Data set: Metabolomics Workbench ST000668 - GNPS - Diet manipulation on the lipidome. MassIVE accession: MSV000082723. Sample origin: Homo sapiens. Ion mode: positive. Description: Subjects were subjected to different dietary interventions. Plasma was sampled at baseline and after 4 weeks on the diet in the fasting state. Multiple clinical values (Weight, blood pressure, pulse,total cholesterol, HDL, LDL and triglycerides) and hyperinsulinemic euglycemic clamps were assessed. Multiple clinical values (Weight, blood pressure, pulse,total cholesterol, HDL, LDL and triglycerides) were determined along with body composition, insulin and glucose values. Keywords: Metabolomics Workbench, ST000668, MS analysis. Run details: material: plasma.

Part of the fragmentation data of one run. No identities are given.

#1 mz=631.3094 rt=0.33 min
# mass, rel. int.
155.0604, 5093
173.0698, 5776
217.0934, 10000
261.1171, 1484
327.1232, 813
345.1328, 2494
389.1562, 4155
433.1799, 8682
434.1835, 798
477.2043, 2810
561.2192, 1379
605.2414, 2773
613.7545, 770
622.7606, 717

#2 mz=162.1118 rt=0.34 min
# mass, rel. int.
57.0321, 2848
58.0648, 3679
59.0717, 1338
60.0405, 1348
60.0785, 10000
60.0868, 2023
60.9523, 906
85.0223, 1604
102.0877, 2930
103.0340, 4080

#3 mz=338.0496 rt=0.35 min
# mass, rel. int.
71.0388, 865
162.1115, 10000
177.0436, 3855
179.0392, 3232
180.0857, 591
181.0301, 493
198.0960, 2737

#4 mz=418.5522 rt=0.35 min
# mass, rel. int.
162.1101, 10000
177.0408, 523
179.0361, 351
180.0876, 3342
181.0225, 706
198.0956, 2095
198.1185, 738
320.9235, 939

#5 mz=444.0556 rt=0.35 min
# mass, rel. int.
162.1125, 10000
179.0439, 1947
180.0838, 434
198.0955, 2455

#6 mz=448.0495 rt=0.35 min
# mass, rel. int.
155.0711, 416
155.0851, 416
162.0748, 425
162.1118, 10000
180.0829, 672
181.0349, 1796
198.1031, 3489
203.0556, 1189
283.0421, 1123
302.0325, 580
338.0480, 614
411.9609, 4597
444.1910, 703

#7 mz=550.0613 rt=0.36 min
# mass, rel. int.
155.0683, 5620
162.1119, 5059
173.0812, 7544
198.0975, 902
217.1068, 9692
235.1165, 1697
244.9525, 1141
261.1304, 1963
389.1733, 2329
411.9700, 6094
433.2051, 10000
451.2183, 7798
468.2402, 7212
533.2614, 873

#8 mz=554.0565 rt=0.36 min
# mass, rel. int.
155.0708, 2571
162.1101, 5015
173.0804, 6255
198.0910, 1688
217.1061, 8931
244.9562, 1429
261.1305, 2214
345.1524, 3137
389.1733, 3042
411.9634, 6592
433.2033, 10000
451.2118, 4419
451.2340, 2910
468.2404, 6602

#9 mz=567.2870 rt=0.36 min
# mass, rel. int.
155.0683, 2380
162.1140, 2754
173.0795, 3208
217.1061, 10000
261.1363, 2068
262.9271, 1747
284.9738, 1982
389.1782, 2220
411.9632, 8989
433.2060, 8242
451.2224, 5229
468.2415, 7466
484.8895, 1873
554.2390, 1830

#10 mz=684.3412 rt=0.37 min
# mass, rel. int.
260.9281, 1538
276.8997, 3423
284.9713, 1451
292.8743, 2576
294.8686, 1438
300.9453, 1362
433.2055, 2040
440.9034, 2646
451.2161, 1405
522.9074, 2556
604.9066, 3423
605.2419, 10000
675.2510, 1633
675.3172, 4458

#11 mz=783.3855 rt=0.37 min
# mass, rel. int.
260.9309, 1221
276.9020, 2854
292.8731, 3069
294.8714, 1752
433.2042, 2649
440.9026, 1899
522.9092, 1719
604.9100, 3232
605.2413, 10000
675.2611, 3098
675.3171, 3491
684.2205, 1362
684.2465, 1752
684.3359, 1967

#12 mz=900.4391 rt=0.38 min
# mass, rel. int.
292.8749, 2225
294.8720, 1826
316.9203, 1570
440.9082, 1053
522.9041, 1197
604.9097, 1720
605.2361, 3645
605.2688, 1591
675.3203, 2076
684.2300, 2007
783.2953, 3193
783.3713, 10000
802.7019, 1299
802.8586, 1307

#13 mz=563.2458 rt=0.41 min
# mass, rel. int.
136.9397, 2430
218.9421, 3206
284.9708, 2002
300.9450, 6514
316.9193, 1774
382.9486, 1632
398.9224, 1239
464.9500, 3850
471.1605, 3127
475.1909, 2018
480.9238, 1959
519.2184, 6470
546.9540, 1553
563.2455, 10000

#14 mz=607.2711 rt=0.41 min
# mass, rel. int.
218.9415, 2058
284.9706, 845
300.9448, 3267
316.9196, 1179
382.9463, 705
398.9193, 733
464.9486, 2212
471.1589, 1061
475.1888, 923
480.9229, 1096
519.2176, 2568
562.9274, 2494
563.2435, 10000
607.2699, 7788

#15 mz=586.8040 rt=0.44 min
# mass, rel. int.
136.9398, 4109
218.9425, 5596
234.9156, 9824
236.9147, 10000
292.8728, 5063
300.9449, 4065
308.8483, 3523
316.9193, 7471
318.9173, 8657
332.8919, 6675
334.8912, 9932
416.8935, 6147
488.8250, 5679
515.1808, 7139

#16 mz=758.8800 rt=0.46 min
# mass, rel. int.
218.9433, 3618
234.9152, 3381
300.9439, 3203
316.9185, 10000
332.8926, 2524
414.8962, 4128
480.9268, 3191
496.8925, 5981
512.8710, 3008
578.9001, 4978
594.8755, 7046
676.8743, 3386
693.2896, 2417
695.3166, 3369

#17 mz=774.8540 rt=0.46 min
# mass, rel. int.
218.9439, 2874
234.9175, 3132
300.9460, 3235
316.9194, 10000
332.8926, 2759
414.8927, 3230
480.9258, 3079
496.9003, 7793
512.8679, 2952
578.8989, 6211
594.8742, 6533
692.8494, 3154
695.3205, 2568
758.8765, 2607

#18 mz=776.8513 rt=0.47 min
# mass, rel. int.
218.9415, 3979
300.9436, 3374
316.9198, 10000
332.8972, 4790
398.9199, 2881
414.8943, 3279
480.9234, 3474
496.8971, 8101
512.8730, 3499
578.9002, 6992
594.8732, 8145
695.3209, 3813
774.8517, 2600
775.3100, 3367

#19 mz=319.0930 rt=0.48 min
# mass, rel. int.
136.9395, 10000
138.9380, 2505
176.8764, 547
218.9423, 4480
220.9397, 305
234.9190, 1637
235.1642, 956
256.9768, 1194
316.9245, 1803
317.0811, 549
317.1377, 961
317.2558, 366
319.0944, 1370

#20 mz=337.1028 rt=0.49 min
# mass, rel. int.
136.9388, 10000
234.9180, 6890
251.1677, 2482
254.9080, 2500
273.0995, 2070
277.1306, 2085
279.2279, 2094
280.2354, 2360
286.0089, 3708
292.8833, 2144
316.1532, 2228
332.8935, 3877
333.9532, 2289
337.0987, 2300

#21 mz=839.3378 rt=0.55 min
# mass, rel. int.
425.1359, 3816
453.1661, 10000
521.3082, 511
839.3392, 1827

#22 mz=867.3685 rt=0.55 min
# mass, rel. int.
453.1656, 10000
454.2444, 389
454.5562, 1016
454.7212, 311
867.3687, 3481

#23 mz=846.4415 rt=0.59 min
# mass, rel. int.
119.0853, 1377
135.0802, 473
281.1376, 1278
397.1995, 307
415.2091, 10000
432.2354, 5884
579.3466, 411
846.4374, 4148

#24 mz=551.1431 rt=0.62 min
# mass, rel. int.
282.1363, 341
283.1466, 593
416.2088, 402
417.2166, 10000
434.2399, 1566
453.1658, 6519
504.3181, 1193
516.3291, 2472

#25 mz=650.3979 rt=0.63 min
# mass, rel. int.
175.1340, 342
219.1740, 781
233.1733, 330
417.2156, 2705
434.2408, 472
453.1637, 3665
504.3190, 385
516.3310, 887
551.3248, 446
599.4401, 1125
616.4626, 3589
637.3901, 10000
650.4031, 1126

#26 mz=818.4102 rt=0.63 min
# mass, rel. int.
119.0848, 1609
219.1730, 781
387.1802, 1815
404.2060, 1201
415.2101, 10000
417.2184, 1964
432.2373, 6060
453.1662, 2455
516.3280, 889
599.4351, 769
616.4624, 3206
637.3896, 8242
650.4011, 1069
818.4093, 1925

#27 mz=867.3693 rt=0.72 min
# mass, rel. int.
451.7220, 361
453.1654, 10000
454.0573, 757
454.2443, 652
454.3798, 586
454.4102, 518
454.5557, 1775
454.7209, 884
454.8800, 553
455.0572, 472
867.3676, 3713

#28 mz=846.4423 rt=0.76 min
# mass, rel. int.
119.0855, 806
281.1378, 567
415.2099, 10000
432.2371, 4492
674.5020, 364
846.4404, 1855

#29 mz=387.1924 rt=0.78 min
# mass, rel. int.
175.0142, 4219
227.0448, 330
231.0751, 732
235.0706, 337
257.0548, 315
275.0660, 952
313.1169, 980
314.1221, 3071
331.1288, 8901
370.1841, 3877
387.1911, 10000

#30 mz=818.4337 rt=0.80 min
# mass, rel. int.
119.0845, 512
331.1275, 662
387.1913, 5469
404.2189, 1562
415.2101, 3064
432.2367, 1100
437.1918, 10000
557.1598, 552
599.4339, 694
616.1730, 2688
616.4600, 2290
676.2369, 320

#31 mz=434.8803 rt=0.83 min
# mass, rel. int.
98.9844, 635
119.0846, 1461
120.0886, 1247
135.0795, 820
208.9520, 2544
210.9493, 2450
212.9463, 651
318.9218, 1678
320.9184, 4553
322.9163, 1740
417.2152, 972
418.2177, 2284
430.8867, 10000
434.8813, 5371

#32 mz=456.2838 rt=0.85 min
# mass, rel. int.
88.1127, 691
208.9520, 1097
210.9484, 648
318.9211, 995
320.9174, 1852
403.3212, 309
421.3313, 437
430.8866, 10000
438.8737, 320
439.3351, 504
447.9127, 440
456.2841, 1482

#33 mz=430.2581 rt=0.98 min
# mass, rel. int.
88.1122, 520
133.0637, 9541
251.1258, 6733
279.1220, 399
350.0962, 554
385.1964, 746
406.1591, 689
413.1938, 569
423.1533, 10000
430.2552, 4148

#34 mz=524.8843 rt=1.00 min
# mass, rel. int.
204.9737, 642
208.9518, 1394
210.9494, 1693
269.0125, 539
318.9204, 734
320.9181, 2637
322.9160, 1464
332.1326, 735
395.1026, 1396
396.1030, 1100
451.1593, 3367
452.1654, 5151
469.1160, 1003
524.8843, 10000

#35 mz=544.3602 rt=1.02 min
# mass, rel. int.
88.1127, 1020
184.0721, 424
210.9486, 498
272.2575, 2379
273.2607, 2139
320.9188, 834
322.9146, 785
396.1055, 443
451.1622, 760
452.1668, 1340
524.8862, 2786
525.2136, 1172
526.8836, 2598
544.3595, 10000

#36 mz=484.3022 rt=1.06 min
# mass, rel. int.
88.1124, 855
133.0855, 1077
327.2014, 2576
337.1765, 703
372.3093, 9048
389.3410, 984
395.3302, 638
403.3537, 4053
413.3388, 3386
421.3671, 916
431.3495, 6714
449.3599, 6182
467.3701, 10000
484.3046, 2408

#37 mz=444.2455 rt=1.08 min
# mass, rel. int.
119.0845, 1296
135.0802, 354
230.2463, 703
254.2474, 419
263.1263, 2771
272.2570, 10000
327.0759, 661
397.1980, 1703
442.2552, 1017
444.2489, 520

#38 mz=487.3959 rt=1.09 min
# mass, rel. int.
184.0737, 4209
230.2470, 550
263.1257, 2673
272.2569, 9541
285.2374, 444
299.2606, 445
317.2428, 520
327.0755, 782
344.3156, 455
397.1984, 2568
442.2545, 1469
442.2699, 510
450.2969, 868
468.3050, 10000

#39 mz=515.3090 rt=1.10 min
# mass, rel. int.
59.0631, 1328
161.1338, 1192
184.0736, 1075
261.1110, 1036
263.1272, 1489
272.2570, 3064
397.2018, 1669
442.2598, 1517
457.2603, 1052
468.3036, 4353
485.3795, 1116
487.3361, 2026
502.3138, 10000
515.3112, 3174

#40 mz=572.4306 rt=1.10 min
# mass, rel. int.
133.0850, 1870
263.1280, 1382
272.2594, 3179
397.1938, 1098
415.2523, 908
439.2443, 909
457.2563, 1854
468.3044, 4202
487.3382, 2363
502.3132, 10000
515.3113, 5869
515.3672, 4861
555.4099, 2634
572.4323, 8135

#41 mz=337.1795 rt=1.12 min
# mass, rel. int.
59.0616, 2783
149.0227, 10000
167.0345, 1895
177.0383, 1084
183.0326, 881
191.0706, 804
195.0244, 834
205.0855, 1400
209.0805, 1885
219.0479, 1125
223.0895, 811
279.0946, 2268
279.1536, 2358
321.2401, 1627

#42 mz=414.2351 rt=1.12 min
# mass, rel. int.
119.0847, 1016
133.0634, 1010
135.0800, 1658
199.1100, 464
207.1004, 2032
263.1264, 3330
397.1995, 10000
414.2367, 365

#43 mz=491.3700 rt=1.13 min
# mass, rel. int.
133.0676, 316
201.1293, 336
207.0992, 1135
263.1249, 2374
397.1984, 10000
414.2788, 505
427.2345, 513
473.2618, 3220
473.3195, 368
491.3705, 699

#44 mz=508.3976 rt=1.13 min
# mass, rel. int.
207.1012, 983
263.1254, 1965
377.2692, 481
397.1991, 10000
414.2364, 504
427.3661, 349
456.3802, 360
473.2628, 2341
473.3553, 626
473.3880, 392
491.3617, 1503

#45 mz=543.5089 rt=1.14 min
# mass, rel. int.
184.0718, 4917
263.1263, 1026
272.2567, 4497
397.1977, 6641
427.1312, 441
427.2319, 483
473.2667, 2664
473.3554, 782
491.3067, 473
491.3722, 1187
500.3072, 850
518.3195, 10000
525.1751, 1210
543.5034, 2340

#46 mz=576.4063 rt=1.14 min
# mass, rel. int.
184.0721, 3237
272.2583, 9668
397.1980, 4802
473.2599, 3171
473.3593, 1019
491.3677, 1569
518.3215, 10000
525.1763, 1680
542.3220, 5923
543.3190, 3152
543.3945, 2050
543.5040, 3162
559.3783, 1273
576.4092, 4792

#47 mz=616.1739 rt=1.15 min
# mass, rel. int.
184.0715, 2418
272.2580, 7500
397.1980, 4736
473.2635, 2742
491.3739, 1630
518.3206, 10000
525.1792, 1323
542.3214, 6030
543.3313, 2944
543.4022, 1965
543.5056, 4563
557.1630, 1349
576.4040, 5630
616.1754, 8491

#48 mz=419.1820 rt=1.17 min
# mass, rel. int.
149.0232, 598
256.2599, 1653
274.2722, 10000
284.2206, 845
301.1397, 1448
318.2989, 2959
419.1816, 3745

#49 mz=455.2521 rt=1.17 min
# mass, rel. int.
59.0623, 8765
256.2617, 1959
274.2723, 10000
283.1717, 919
284.2279, 890
301.1386, 1554
318.2969, 2174
318.3117, 787
419.1811, 6851
419.3064, 602
423.3286, 2048
440.3454, 529
440.3630, 898
455.2516, 992

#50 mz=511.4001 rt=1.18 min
# mass, rel. int.
184.0720, 4424
274.2708, 754
415.2067, 1177
419.1784, 1528
440.3571, 387
460.2669, 1792
476.3083, 922
494.3205, 10000

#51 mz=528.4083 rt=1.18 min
# mass, rel. int.
125.0004, 391
184.0720, 9976
419.1740, 385
460.2688, 690
476.3130, 386
494.3219, 3308
502.3297, 403
503.2301, 388
511.3819, 309
520.3373, 10000
528.4102, 687

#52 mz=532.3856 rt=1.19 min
# mass, rel. int.
184.0724, 5601
415.2065, 412
419.1798, 426
460.2691, 634
493.3853, 523
494.3199, 3093
502.3268, 488
511.3650, 324
511.3962, 331
515.3556, 543
520.3359, 10000
528.4102, 784
532.3843, 2776

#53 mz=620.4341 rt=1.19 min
# mass, rel. int.
133.0854, 381
184.0721, 4001
277.2126, 498
460.2726, 361
476.3272, 347
494.3221, 2959
502.3354, 859
511.3838, 1313
515.3638, 588
520.3362, 10000
528.4141, 494
532.3865, 5718
603.4039, 443
620.4375, 1803

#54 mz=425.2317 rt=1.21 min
# mass, rel. int.
59.0616, 944
119.0844, 804
133.0639, 10000
135.0812, 1836
141.0905, 2126
149.0219, 5742
159.1151, 797
177.1310, 934
205.0841, 1005
246.2328, 661
265.1230, 686
279.1529, 1642
291.1571, 1078
324.2125, 3286

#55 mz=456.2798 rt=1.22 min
# mass, rel. int.
59.0621, 2130
156.1377, 1688
291.1581, 767
324.2156, 331
397.1976, 375
435.1535, 10000
456.2807, 2318

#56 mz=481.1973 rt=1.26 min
# mass, rel. int.
207.1012, 1025
263.1250, 1735
264.1284, 634
272.2581, 3691
397.1983, 6899
398.2039, 3423
398.3200, 2279
399.2428, 1019
405.1660, 3643
442.2598, 1655
442.3509, 1512
465.2220, 10000
465.3565, 1100
481.1947, 5933

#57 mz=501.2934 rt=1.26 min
# mass, rel. int.
59.0630, 10000
263.1273, 1578
272.2566, 2433
397.1964, 5425
398.2038, 3159
398.3282, 2170
399.1985, 1136
399.2459, 726
399.3298, 1411
405.1682, 3794
465.2223, 7510
465.2625, 862
481.1965, 8970
501.2927, 5815

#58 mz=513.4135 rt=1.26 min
# mass, rel. int.
59.0626, 859
263.1288, 1752
272.2585, 3398
299.2600, 857
397.1944, 4705
398.2019, 3203
398.3228, 1523
399.3238, 1771
405.1655, 3508
442.2629, 2231
465.2217, 10000
478.3871, 1140
481.1984, 9116
501.2907, 6538

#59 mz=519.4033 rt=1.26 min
# mass, rel. int.
233.1178, 1481
263.1259, 2284
272.2580, 2876
397.2012, 7148
398.2023, 4531
398.3209, 1687
405.1709, 4023
442.2557, 2435
465.2234, 7437
481.1944, 8013
501.2975, 10000
513.3202, 2258
513.3505, 3889
519.4025, 2333

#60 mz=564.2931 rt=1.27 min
# mass, rel. int.
272.2542, 2083
397.1997, 6670
398.2047, 3408
398.3213, 3159
405.1688, 4690
413.1930, 2094
465.2227, 8521
481.1975, 10000
501.2960, 9756
501.3852, 3108
513.3055, 2191
513.3584, 2646
519.3224, 3806
519.4057, 3162
